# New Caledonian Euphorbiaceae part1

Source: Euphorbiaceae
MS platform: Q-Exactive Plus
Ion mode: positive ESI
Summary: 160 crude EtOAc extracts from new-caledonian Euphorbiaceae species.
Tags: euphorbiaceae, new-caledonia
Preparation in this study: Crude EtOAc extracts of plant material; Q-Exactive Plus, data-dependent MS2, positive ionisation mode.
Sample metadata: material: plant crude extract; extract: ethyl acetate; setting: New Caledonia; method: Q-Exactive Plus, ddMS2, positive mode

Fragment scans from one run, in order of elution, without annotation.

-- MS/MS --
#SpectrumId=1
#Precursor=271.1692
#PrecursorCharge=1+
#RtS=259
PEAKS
159.0804: I = 100.0
271.1691: I = 64.5
185.0959: I = 10.2
81.0704: I = 7.4
173.0962: I = 7.2
119.0858: I = 6.6
135.0803: I = 6.3
117.0700: I = 6.3
55.0549: I = 5.5
93.0704: I = 5.2
211.1113: I = 5.2
253.1586: I = 5.2
57.0341: I = 5.1
95.0859: I = 5.1
109.1013: I = 5.0
107.0858: I = 5.0
145.1009: I = 4.9
160.0837: I = 4.6
157.1010: I = 4.4
215.1427: I = 4.4
79.0548: I = 4.3
121.1010: I = 4.1
67.0548: I = 4.1
199.1116: I = 3.8
197.0963: I = 3.4
105.0700: I = 2.9
131.0856: I = 2.9
129.0699: I = 2.8
147.0804: I = 2.7
157.0649: I = 2.7
143.0854: I = 2.4
97.1015: I = 2.4
83.0860: I = 2.3
145.0646: I = 2.2
69.0705: I = 2.2
187.1482: I = 2.1

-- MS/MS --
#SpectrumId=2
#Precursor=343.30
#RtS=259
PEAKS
282.0883: I = 100.0
310.0832: I = 71.4
328.0936: I = 60.4
327.0858: I = 27.1
283.0920: I = 12.1
309.0753: I = 12.1
299.0911: I = 12.0
240.2318: I = 10.8
311.0868: I = 9.5
297.0755: I = 8.3
329.0969: I = 8.2
298.0823: I = 4.3
313.0694: I = 3.5
254.0932: I = 2.7
135.0441: I = 2.7

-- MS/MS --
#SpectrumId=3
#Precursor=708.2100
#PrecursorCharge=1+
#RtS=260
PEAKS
365.0997: I = 100.0
350.0761: I = 82.6
366.1031: I = 31.0
351.0797: I = 21.5
367.1052: I = 2.1

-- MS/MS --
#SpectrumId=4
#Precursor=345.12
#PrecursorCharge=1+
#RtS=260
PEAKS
283.0921: I = 100.0
311.0868: I = 71.0
329.0972: I = 63.8
345.1235: I = 46.6
328.0901: I = 30.7
284.0945: I = 19.2
312.0895: I = 17.5
310.0804: I = 16.5
282.0885: I = 15.8
330.0998: I = 14.9
300.0945: I = 11.6
298.0793: I = 7.3
299.0870: I = 5.7
315.0818: I = 4.8
241.2359: I = 4.2
314.0742: I = 3.4
301.0975: I = 2.7
255.0971: I = 2.5

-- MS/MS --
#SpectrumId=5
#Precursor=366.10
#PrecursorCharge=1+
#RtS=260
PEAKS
350.0761: I = 100.0
351.0793: I = 48.1
366.1033: I = 6.6
352.0819: I = 4.8
81.0703: I = 2.6
95.0858: I = 2.0

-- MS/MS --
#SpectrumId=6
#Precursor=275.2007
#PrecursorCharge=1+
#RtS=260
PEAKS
133.1013: I = 100.0
275.2006: I = 89.3
119.0858: I = 84.0
105.0702: I = 81.5
147.1169: I = 70.1
91.0547: I = 49.7
81.0705: I = 42.7
145.1012: I = 36.5
93.0703: I = 35.5
95.0860: I = 34.6
107.0858: I = 32.6
131.0856: I = 28.4
159.1169: I = 28.2
67.0549: I = 26.8
79.0548: I = 23.3
69.0705: I = 23.1
121.1013: I = 22.0
161.1326: I = 20.9
55.0550: I = 20.8
149.0963: I = 19.2
109.1014: I = 15.5
83.0861: I = 15.4
257.1899: I = 15.2
117.0701: I = 15.2
173.1327: I = 11.7
109.0651: I = 10.9
107.0496: I = 10.7
135.0804: I = 10.5
135.1167: I = 10.2
57.0343: I = 9.6
163.1121: I = 9.6
239.1801: I = 8.3
171.1171: I = 7.9
95.0494: I = 7.2
121.0649: I = 7.1
157.1012: I = 6.9

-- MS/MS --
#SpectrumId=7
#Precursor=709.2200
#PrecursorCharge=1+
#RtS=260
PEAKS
366.1033: I = 100.0
365.0998: I = 94.2
350.0761: I = 77.1
351.0798: I = 71.0
367.1054: I = 22.2
352.0823: I = 16.3

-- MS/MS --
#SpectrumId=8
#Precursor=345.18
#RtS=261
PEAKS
283.0920: I = 100.0
311.0868: I = 74.1
329.0970: I = 62.0
328.0901: I = 31.2
284.0945: I = 27.2
312.0895: I = 23.5
330.0998: I = 22.0
282.0884: I = 18.1
310.0802: I = 15.8
300.0945: I = 12.4
299.0855: I = 7.0
298.0794: I = 6.9
315.0804: I = 5.2
301.0984: I = 3.6
241.2354: I = 3.3
255.0970: I = 3.2
97.1016: I = 2.7
314.0732: I = 2.7
147.0805: I = 2.7
81.0704: I = 2.7
273.1855: I = 2.3
119.0858: I = 2.2
95.0860: I = 2.1

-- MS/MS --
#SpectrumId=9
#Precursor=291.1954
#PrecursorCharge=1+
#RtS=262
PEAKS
109.1013: I = 100.0
135.0802: I = 35.1
147.0803: I = 32.5
81.0703: I = 30.0
119.0856: I = 25.0
67.0548: I = 23.0
93.0701: I = 22.2
145.1011: I = 21.3
107.0857: I = 20.0
131.0854: I = 18.7
79.0547: I = 17.9
149.0959: I = 16.8
273.1842: I = 16.8
109.0650: I = 16.6
97.1013: I = 16.3
105.0701: I = 15.5
95.0858: I = 15.3
242.2475: I = 14.9
117.0698: I = 14.5
69.0704: I = 14.4
291.1952: I = 14.0
157.1010: I = 13.2
57.0342: I = 12.5
55.0549: I = 12.2
121.1013: I = 11.2
121.0649: I = 11.2
91.0546: I = 11.1
83.0860: I = 11.0
161.0959: I = 10.8
125.0962: I = 10.7
107.0495: I = 9.5
133.1009: I = 9.4
137.0957: I = 9.0
159.1160: I = 8.5
143.0852: I = 8.0
127.1118: I = 7.8

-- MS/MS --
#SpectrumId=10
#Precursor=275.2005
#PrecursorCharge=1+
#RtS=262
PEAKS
133.1011: I = 100.0
119.0856: I = 85.6
105.0701: I = 83.8
147.1167: I = 83.1
275.2002: I = 81.4
235.1690: I = 67.8
93.0702: I = 54.8
81.0703: I = 50.8
91.0546: I = 50.0
107.0857: I = 39.0
95.0858: I = 37.0
121.1012: I = 36.1
67.0548: I = 34.5
145.1010: I = 30.2
69.0704: I = 29.1
79.0547: I = 28.8
131.0855: I = 27.5
135.1167: I = 25.6
159.1165: I = 24.9
55.0549: I = 24.0
109.1013: I = 19.3
161.1324: I = 18.9
83.0859: I = 17.7
149.0959: I = 17.1
117.0698: I = 16.3
173.1324: I = 15.3
148.1198: I = 15.0
134.1045: I = 13.9
163.1114: I = 12.5
109.0651: I = 12.3
257.1901: I = 11.7
106.0735: I = 10.7
107.0492: I = 10.6
97.0651: I = 10.3
57.0705: I = 10.0
120.0889: I = 9.9

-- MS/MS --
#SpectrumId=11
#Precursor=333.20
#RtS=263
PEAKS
333.2033: I = 100.0
286.8559: I = 10.1
301.1747: I = 8.0
95.0857: I = 7.8
93.0702: I = 7.5
275.1090: I = 6.6
107.0856: I = 6.4
92.9399: I = 5.3
83.0854: I = 5.2
166.8966: I = 5.1

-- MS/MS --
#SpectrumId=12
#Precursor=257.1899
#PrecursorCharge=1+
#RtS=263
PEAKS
257.1896: I = 100.0
145.1010: I = 73.8
159.1165: I = 67.0
185.1322: I = 60.9
173.1322: I = 60.8
121.1012: I = 51.2
131.0853: I = 47.8
199.1480: I = 45.4
239.1787: I = 41.6
157.1009: I = 38.1
171.1164: I = 33.9
143.0852: I = 31.7
183.1161: I = 31.6
197.1323: I = 28.6
95.0858: I = 26.4
119.0856: I = 22.8
133.1006: I = 21.5
129.0697: I = 20.9
107.0858: I = 20.7
93.0702: I = 19.3
169.1008: I = 18.9
187.1118: I = 18.3
213.1637: I = 18.1
117.0698: I = 17.5
81.0703: I = 16.7
109.1011: I = 16.1
215.1789: I = 15.5
105.0699: I = 15.3
69.0703: I = 14.9
201.1271: I = 14.3
187.1471: I = 13.4
67.0547: I = 13.3
57.0341: I = 12.9
135.0801: I = 12.2
147.1163: I = 12.1
211.1481: I = 11.3

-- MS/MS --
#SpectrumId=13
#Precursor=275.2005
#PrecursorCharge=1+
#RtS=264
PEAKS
275.2001: I = 100.0
133.1011: I = 93.1
147.1166: I = 86.8
119.0856: I = 73.3
105.0702: I = 66.7
173.1322: I = 41.7
159.1167: I = 38.1
95.0858: I = 36.6
91.0546: I = 35.7
107.0858: I = 34.4
131.0855: I = 34.4
81.0703: I = 33.7
93.0703: I = 32.2
145.1011: I = 31.7
161.1323: I = 23.9
121.1012: I = 23.5
257.1895: I = 23.2
67.0549: I = 22.7
69.0705: I = 21.1
83.0859: I = 18.0
149.0960: I = 17.1
79.0546: I = 16.7
55.0549: I = 16.4
157.1009: I = 15.9
135.0807: I = 14.7
109.1014: I = 14.3
185.1318: I = 14.0
171.1165: I = 12.8
117.0699: I = 11.6
183.1164: I = 10.9
57.0341: I = 10.9
135.1169: I = 10.5
199.1482: I = 10.3
203.1427: I = 9.4
143.0855: I = 9.4
163.1113: I = 9.4

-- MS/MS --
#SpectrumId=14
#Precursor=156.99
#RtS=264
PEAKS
115.9642: I = 100.0
125.0026: I = 50.4
106.9922: I = 38.5
74.9381: I = 30.2
133.9746: I = 18.8
97.0079: I = 16.3
92.9484: I = 10.2
78.9975: I = 7.3
126.9556: I = 5.0
53.9398: I = 4.3
142.0777: I = 3.6
110.0716: I = 3.5
72.9376: I = 3.0
113.9637: I = 2.9
133.9501: I = 2.9
114.9653: I = 2.8

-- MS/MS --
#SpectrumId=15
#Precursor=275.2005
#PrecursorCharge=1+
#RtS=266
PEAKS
133.1010: I = 100.0
275.2001: I = 99.7
119.0856: I = 92.7
105.0700: I = 84.1
147.1166: I = 83.8
93.0702: I = 62.5
81.0703: I = 55.8
107.0856: I = 53.8
95.0858: I = 51.7
91.0545: I = 50.1
121.1011: I = 47.0
67.0547: I = 41.1
159.1165: I = 38.8
131.0854: I = 37.3
173.1322: I = 37.2
145.1010: I = 36.5
79.0547: I = 35.5
69.0704: I = 33.0
135.1168: I = 29.2
109.1014: I = 29.0
55.0549: I = 27.0
149.0959: I = 25.6
161.1322: I = 25.5
83.0860: I = 24.9
135.0801: I = 18.6
57.0341: I = 17.9
134.1044: I = 17.2
123.0805: I = 16.0
257.1895: I = 15.8
117.0698: I = 15.6
109.0650: I = 15.3
157.1010: I = 15.1
148.1202: I = 15.0
163.1115: I = 14.2
120.0885: I = 12.5
149.1323: I = 11.9

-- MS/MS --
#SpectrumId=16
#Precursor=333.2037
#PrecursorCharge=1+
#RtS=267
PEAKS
333.2033: I = 100.0
149.0572: I = 12.5
301.1747: I = 8.6
286.8535: I = 6.1
217.1197: I = 5.5
58.0012: I = 5.1
99.0146: I = 4.8

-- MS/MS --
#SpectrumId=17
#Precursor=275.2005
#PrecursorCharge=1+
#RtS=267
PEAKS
275.2001: I = 100.0
133.1011: I = 93.9
119.0855: I = 79.2
105.0700: I = 77.4
147.1165: I = 76.3
91.0545: I = 48.6
81.0703: I = 44.8
159.1165: I = 37.1
145.1010: I = 36.9
107.0857: I = 36.8
95.0858: I = 33.1
93.0701: I = 33.0
131.0855: I = 32.6
67.0547: I = 30.9
79.0547: I = 24.1
121.1013: I = 22.4
149.0962: I = 22.1
173.1322: I = 21.3
161.1323: I = 20.3
109.1014: I = 19.7
55.0549: I = 19.1
69.0704: I = 18.9
135.0804: I = 18.8
83.0860: I = 17.8
257.1893: I = 16.9
135.1166: I = 16.6
117.0698: I = 12.6
109.0648: I = 12.0
163.1116: I = 11.7
123.0805: I = 11.6
157.1008: I = 11.2
107.0492: I = 10.3
97.0651: I = 10.3
185.1325: I = 10.2
239.1781: I = 10.1
183.1168: I = 9.9

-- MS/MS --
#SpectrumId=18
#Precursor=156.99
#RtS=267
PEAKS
115.9641: I = 100.0
125.0025: I = 45.5
106.9921: I = 34.0
74.9380: I = 29.7
133.9745: I = 20.3
97.0078: I = 13.8
92.9484: I = 10.4
78.9974: I = 6.3
126.9553: I = 4.5
110.0714: I = 3.3
72.9376: I = 3.2
53.9398: I = 3.2
114.9654: I = 2.8
113.9637: I = 2.7
116.9730: I = 2.0

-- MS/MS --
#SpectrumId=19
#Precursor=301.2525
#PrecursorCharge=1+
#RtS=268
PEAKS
95.0858: I = 100.0
81.0703: I = 77.3
283.2413: I = 71.3
109.1014: I = 46.1
121.1012: I = 45.9
107.0856: I = 40.7
135.1168: I = 37.1
175.1480: I = 35.9
123.1169: I = 35.6
187.1479: I = 34.5
149.1323: I = 34.4
173.1320: I = 31.9
301.2516: I = 31.3
105.0700: I = 30.4
161.1322: I = 30.1
133.1011: I = 29.5
93.0701: I = 29.4
159.1170: I = 28.6
147.1169: I = 27.0
97.1015: I = 26.1
240.2325: I = 23.9
119.0857: I = 21.7
189.1639: I = 19.8
67.0547: I = 19.0
227.1790: I = 18.3
123.0803: I = 18.1
163.1475: I = 18.0
145.1008: I = 15.8
177.1634: I = 15.2
131.0854: I = 13.7
213.1638: I = 13.5
199.1480: I = 8.5
177.1264: I = 8.2
69.0703: I = 8.0
191.1790: I = 7.2
201.1639: I = 7.0

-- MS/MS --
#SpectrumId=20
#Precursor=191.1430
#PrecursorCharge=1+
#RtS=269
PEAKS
191.1429: I = 100.0
107.0857: I = 91.1
121.1013: I = 77.7
109.1014: I = 73.3
173.1322: I = 62.3
133.1012: I = 56.6
131.0855: I = 56.4
71.0496: I = 39.3
147.1166: I = 38.2
105.0700: I = 34.9
135.0804: I = 30.3
149.1323: I = 29.5
85.0652: I = 22.4
93.0703: I = 22.0
95.0858: I = 18.5
119.0858: I = 17.3
145.1012: I = 17.1
67.0548: I = 15.9
121.0651: I = 15.5
81.0702: I = 14.9
105.9632: I = 14.4
123.0803: I = 14.3
163.0274: I = 12.7
109.0650: I = 11.5
149.0958: I = 10.9
97.0650: I = 10.6
91.0548: I = 6.2
135.1167: I = 6.1
185.9278: I = 5.8
150.9503: I = 5.2
69.0704: I = 4.8
117.0700: I = 4.7
158.1089: I = 4.6
56.9654: I = 4.4
163.1116: I = 4.1
148.1191: I = 4.1

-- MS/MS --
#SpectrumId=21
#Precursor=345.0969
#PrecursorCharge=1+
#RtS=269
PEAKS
330.0730: I = 100.0
345.0962: I = 57.9
315.0494: I = 18.1
331.0759: I = 9.1
283.0927: I = 2.3

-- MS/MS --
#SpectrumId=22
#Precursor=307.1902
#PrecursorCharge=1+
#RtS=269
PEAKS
111.0442: I = 100.0
83.0495: I = 70.5
57.0341: I = 27.1
81.0703: I = 21.2
93.0701: I = 17.0
105.0699: I = 15.1
67.0548: I = 15.0
107.0857: I = 14.8
119.0855: I = 14.0
95.0858: I = 12.5
91.0546: I = 11.9
55.0548: I = 11.7
79.0547: I = 11.4
109.0648: I = 11.2
159.0804: I = 10.9
107.0491: I = 10.4
147.0800: I = 10.1
289.1790: I = 9.4
133.1014: I = 9.3
131.0850: I = 5.6
117.0705: I = 5.5
233.1534: I = 5.4
177.1268: I = 5.3
95.0493: I = 5.2
143.0854: I = 5.2
121.0650: I = 5.1
69.0704: I = 4.9
99.0444: I = 4.9
171.1181: I = 4.7
145.1011: I = 4.6
261.1836: I = 4.4
135.0803: I = 3.9
205.1586: I = 3.9
155.0851: I = 3.9
109.1012: I = 3.8
97.0653: I = 3.6

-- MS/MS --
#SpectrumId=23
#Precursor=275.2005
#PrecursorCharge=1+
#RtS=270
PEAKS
133.1011: I = 100.0
147.1167: I = 95.8
119.0856: I = 90.5
275.2004: I = 87.1
105.0701: I = 80.0
91.0546: I = 53.0
93.0702: I = 48.2
81.0703: I = 47.0
107.0857: I = 42.8
95.0858: I = 41.2
159.1167: I = 35.4
67.0548: I = 32.9
131.0854: I = 32.6
145.1009: I = 32.4
161.1324: I = 31.0
55.0549: I = 30.9
69.0705: I = 30.7
79.0548: I = 28.4
121.1013: I = 26.7
83.0860: I = 24.4
109.1012: I = 19.5
135.1167: I = 19.0
185.1326: I = 18.0
173.1325: I = 17.9
148.1197: I = 17.2
117.0699: I = 15.3
257.1898: I = 15.1
57.0342: I = 14.9
111.0804: I = 14.1
149.0963: I = 14.1
163.1116: I = 12.9
120.0889: I = 12.6
134.1046: I = 11.9
149.1326: I = 10.5
157.1012: I = 10.2
203.1425: I = 9.9

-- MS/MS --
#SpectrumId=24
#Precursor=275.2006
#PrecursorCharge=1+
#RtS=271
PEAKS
275.2003: I = 100.0
133.1011: I = 82.2
147.1167: I = 76.0
119.0856: I = 69.5
105.0700: I = 62.6
159.1166: I = 41.1
91.0546: I = 40.0
145.1010: I = 28.6
81.0704: I = 28.1
95.0859: I = 27.7
161.1324: I = 25.8
93.0703: I = 24.5
107.0858: I = 23.9
67.0548: I = 22.4
131.0854: I = 22.1
69.0705: I = 21.7
55.0549: I = 19.5
121.1012: I = 19.0
257.1895: I = 18.8
83.0859: I = 16.9
79.0546: I = 16.9
173.1324: I = 13.8
117.0700: I = 13.5
163.1115: I = 13.5
149.0959: I = 12.9
109.1013: I = 12.1
185.1326: I = 12.0
161.0961: I = 10.2
57.0341: I = 9.7
135.0801: I = 9.1
71.0860: I = 8.8
135.1169: I = 8.3
107.0493: I = 8.2
99.0807: I = 8.0
157.1010: I = 7.9
203.1433: I = 7.5

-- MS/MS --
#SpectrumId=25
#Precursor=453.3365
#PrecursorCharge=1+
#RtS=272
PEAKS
189.1635: I = 100.0
201.1635: I = 92.5
107.0857: I = 73.9
95.0860: I = 69.2
159.1169: I = 62.4
133.1011: I = 61.5
187.1482: I = 59.1
119.0856: I = 58.4
121.1013: I = 55.9
215.1794: I = 46.3
109.1013: I = 44.3
175.1479: I = 43.3
145.1011: I = 41.5
161.1324: I = 40.5
173.1316: I = 35.8
213.1640: I = 31.8
219.1743: I = 31.7
147.1167: I = 30.8
93.0702: I = 30.1
81.0704: I = 29.3
105.0701: I = 29.3
177.1634: I = 27.9
407.3306: I = 27.0
163.1478: I = 26.9
149.1322: I = 21.4
217.1584: I = 19.5
135.1169: I = 19.0
123.1169: I = 18.9
83.0495: I = 18.8
203.1795: I = 18.3
114.0915: I = 18.3
199.1488: I = 16.5
125.0958: I = 8.1
191.1418: I = 7.8
171.1167: I = 7.6
131.0855: I = 7.5

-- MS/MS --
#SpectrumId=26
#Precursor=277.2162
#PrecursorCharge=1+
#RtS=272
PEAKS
93.0702: I = 100.0
107.0857: I = 78.4
135.1167: I = 70.5
121.1012: I = 69.7
81.0703: I = 60.3
95.0858: I = 52.4
79.0547: I = 49.0
149.1324: I = 42.6
67.0548: I = 37.9
277.2160: I = 30.6
69.0705: I = 28.5
109.1013: I = 28.0
147.1167: I = 27.5
133.1011: I = 24.6
105.0700: I = 23.2
119.0857: I = 22.2
83.0858: I = 21.9
71.0497: I = 19.8
91.0546: I = 19.6
55.0549: I = 19.3
145.1012: I = 13.5
173.1325: I = 13.5
131.0852: I = 13.4
161.1323: I = 13.3
163.1479: I = 12.2
57.0341: I = 11.6
111.0805: I = 10.9
159.1169: I = 10.2
259.2055: I = 9.9
187.1477: I = 9.9
97.1013: I = 9.8
97.0654: I = 9.2
137.0957: I = 9.0
123.1170: I = 8.6
109.0652: I = 8.6
123.0807: I = 8.1

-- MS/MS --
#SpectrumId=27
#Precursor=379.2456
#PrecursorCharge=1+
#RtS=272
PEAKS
379.2455: I = 100.0
81.0704: I = 4.5
109.1014: I = 4.4
95.0857: I = 4.3
107.0857: I = 4.1
133.1013: I = 3.9
173.1328: I = 3.4
213.7526: I = 2.7
105.0697: I = 2.7
175.1122: I = 2.6

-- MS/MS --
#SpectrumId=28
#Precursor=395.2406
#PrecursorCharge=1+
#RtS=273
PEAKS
98.0967: I = 100.0
311.1168: I = 52.8
182.1537: I = 16.9
395.2415: I = 13.6
195.0987: I = 6.9
335.2178: I = 5.4
312.1188: I = 4.1
99.1001: I = 4.0
96.0811: I = 3.5
57.0705: I = 2.1

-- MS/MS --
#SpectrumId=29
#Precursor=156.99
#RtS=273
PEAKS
115.9641: I = 100.0
125.0025: I = 44.9
106.9921: I = 32.6
74.9380: I = 29.4
133.9745: I = 19.0
97.0079: I = 14.0
92.9484: I = 9.6
78.9975: I = 6.0
126.9554: I = 4.4
72.9376: I = 3.4
113.9638: I = 3.3
110.0714: I = 2.8
53.9397: I = 2.7
114.9653: I = 2.6

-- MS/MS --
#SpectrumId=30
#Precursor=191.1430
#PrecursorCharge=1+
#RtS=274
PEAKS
191.1429: I = 100.0
107.0858: I = 80.9
109.1014: I = 73.3
121.1013: I = 70.4
133.1011: I = 63.1
173.1323: I = 62.2
131.0856: I = 50.7
71.0497: I = 43.8
149.1323: I = 36.1
147.1165: I = 35.7
105.0700: I = 34.2
135.0802: I = 29.7
81.0703: I = 26.7
123.0807: I = 23.6
85.0652: I = 21.1
145.1007: I = 20.7
105.9631: I = 20.4
93.0703: I = 18.2
67.0550: I = 17.9
95.0860: I = 17.0
97.0653: I = 16.2
149.0962: I = 16.0
91.0545: I = 15.5
109.0650: I = 14.9
119.0857: I = 14.1
163.0278: I = 12.0
158.1091: I = 12.0
121.0648: I = 11.0
95.0495: I = 5.3
111.0807: I = 5.3
135.1166: I = 4.9
69.0703: I = 4.7
163.1116: I = 4.6
79.0548: I = 4.4
163.1475: I = 4.3
117.0698: I = 4.2
